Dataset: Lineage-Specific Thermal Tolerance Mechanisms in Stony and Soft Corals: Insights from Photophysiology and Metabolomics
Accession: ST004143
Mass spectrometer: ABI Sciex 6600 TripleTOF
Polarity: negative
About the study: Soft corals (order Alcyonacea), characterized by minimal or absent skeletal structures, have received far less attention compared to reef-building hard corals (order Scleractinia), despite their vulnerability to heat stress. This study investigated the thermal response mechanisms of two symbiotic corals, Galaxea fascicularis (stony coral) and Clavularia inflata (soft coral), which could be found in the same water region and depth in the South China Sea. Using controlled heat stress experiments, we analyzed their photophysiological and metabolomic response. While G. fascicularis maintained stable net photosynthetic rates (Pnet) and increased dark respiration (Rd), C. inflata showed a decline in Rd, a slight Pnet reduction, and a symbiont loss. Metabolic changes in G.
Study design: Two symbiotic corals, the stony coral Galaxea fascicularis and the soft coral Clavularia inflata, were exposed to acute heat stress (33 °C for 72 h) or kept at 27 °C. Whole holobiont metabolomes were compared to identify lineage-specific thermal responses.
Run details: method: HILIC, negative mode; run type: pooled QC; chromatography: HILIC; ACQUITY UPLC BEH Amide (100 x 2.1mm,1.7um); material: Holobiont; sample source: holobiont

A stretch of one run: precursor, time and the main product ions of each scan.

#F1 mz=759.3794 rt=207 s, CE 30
# vs (above 70% of base peak)
397.135
# s (30-70%)
415.145
# m (10-30%)
301.219, 699.357
# w (below 10%)
253.096, 305.079, 699.378

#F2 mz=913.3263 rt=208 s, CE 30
# vs (above 70% of base peak)
793.289, 853.316
# s (30-70%)
853.294
# m (10-30%)
179.054, 793.338
# w (below 10%)
214.067, 241.076

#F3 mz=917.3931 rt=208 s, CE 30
# vs (above 70% of base peak)
243.046
# m (10-30%)
216.033, 737.290, 797.270
# w (below 10%)
265.145, 797.339

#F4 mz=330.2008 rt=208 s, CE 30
# vs (above 70% of base peak)
130.089
# s (30-70%)
199.179
# m (10-30%)
330.206
# w (below 10%)
61.987

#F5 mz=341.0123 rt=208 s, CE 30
# vs (above 70% of base peak)
259.017

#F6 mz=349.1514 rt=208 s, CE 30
# vs (above 70% of base peak)
224.103, 248.979
# s (30-70%)
171.079
# m (10-30%)
127.086, 287.005
# w (below 10%)
40.019, 41.999, 128.072, 180.113

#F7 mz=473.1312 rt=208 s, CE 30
# vs (above 70% of base peak)
243.047, 429.226
# s (30-70%)
229.080

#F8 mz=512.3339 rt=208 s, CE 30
# vs (above 70% of base peak)
512.339
# m (10-30%)
140.009
# w (below 10%)
78.957, 196.035

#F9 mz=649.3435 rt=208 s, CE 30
# vs (above 70% of base peak)
397.137
# s (30-70%)
251.196
# m (10-30%)
415.134
# w (below 10%)
415.158, 415.171, 649.350

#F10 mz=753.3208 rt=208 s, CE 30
# vs (above 70% of base peak)
693.295
# s (30-70%)
437.102
# m (10-30%)
437.124
# w (below 10%)
78.919

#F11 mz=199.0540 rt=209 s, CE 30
# vs (above 70% of base peak)
59.015, 116.926
# m (10-30%)
43.002, 74.996, 78.919
# w (below 10%)
83.051

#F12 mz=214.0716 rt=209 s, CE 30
# vs (above 70% of base peak)
61.989, 151.025
# s (30-70%)
108.021
# w (below 10%)
41.999

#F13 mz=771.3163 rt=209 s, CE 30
# vs (above 70% of base peak)
711.285
# s (30-70%)
453.087
# m (10-30%)
711.254, 711.336
# w (below 10%)
495.109, 591.247

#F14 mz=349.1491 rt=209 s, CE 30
# vs (above 70% of base peak)
127.088, 171.078, 224.103, 248.973
# s (30-70%)
42.000, 128.074, 182.999
# m (10-30%)
175.004, 180.112, 198.990

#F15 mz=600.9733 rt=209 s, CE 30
# vs (above 70% of base peak)
557.001

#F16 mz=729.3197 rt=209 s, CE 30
# vs (above 70% of base peak)
669.288
# m (10-30%)
669.259
# w (below 10%)
61.988, 415.135, 647.320, 669.330

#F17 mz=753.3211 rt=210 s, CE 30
# vs (above 70% of base peak)
437.110
# s (30-70%)
693.290, 693.314
# m (10-30%)
419.092

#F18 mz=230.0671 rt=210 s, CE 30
# vs (above 70% of base peak)
109.046

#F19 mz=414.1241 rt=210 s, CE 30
# vs (above 70% of base peak)
61.989

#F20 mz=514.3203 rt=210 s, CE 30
# vs (above 70% of base peak)
470.297
# w (below 10%)
130.091, 186.124, 300.184

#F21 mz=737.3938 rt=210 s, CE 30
# vs (above 70% of base peak)
61.989, 397.137, 415.145, 677.366
# s (30-70%)
737.398
# m (10-30%)
279.229, 417.157
# w (below 10%)
399.121

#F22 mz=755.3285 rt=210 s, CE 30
# vs (above 70% of base peak)
695.309
# w (below 10%)
419.101, 438.120, 439.105

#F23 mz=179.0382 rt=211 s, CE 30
# vs (above 70% of base peak)
57.977, 59.016

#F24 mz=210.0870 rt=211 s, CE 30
# vs (above 70% of base peak)
61.988
# s (30-70%)
59.018
# m (10-30%)
174.043

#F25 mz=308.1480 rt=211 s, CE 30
# vs (above 70% of base peak)
57.036, 122.064
# s (30-70%)
42.002

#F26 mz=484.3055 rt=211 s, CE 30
# vs (above 70% of base peak)
484.312
# w (below 10%)
140.009, 255.008

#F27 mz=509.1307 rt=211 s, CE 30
# vs (above 70% of base peak)
148.004

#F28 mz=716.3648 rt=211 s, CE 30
# vs (above 70% of base peak)
61.988
# s (30-70%)
399.132

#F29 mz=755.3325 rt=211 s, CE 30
# vs (above 70% of base peak)
695.302
# s (30-70%)
695.323
# m (10-30%)
397.125, 439.122
# w (below 10%)
357.209, 419.108, 575.260

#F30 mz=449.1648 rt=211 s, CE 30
# vs (above 70% of base peak)
266.071, 318.140
# s (30-70%)
405.211
# m (10-30%)
59.012, 61.988, 180.062, 243.051, 403.110, 419.221
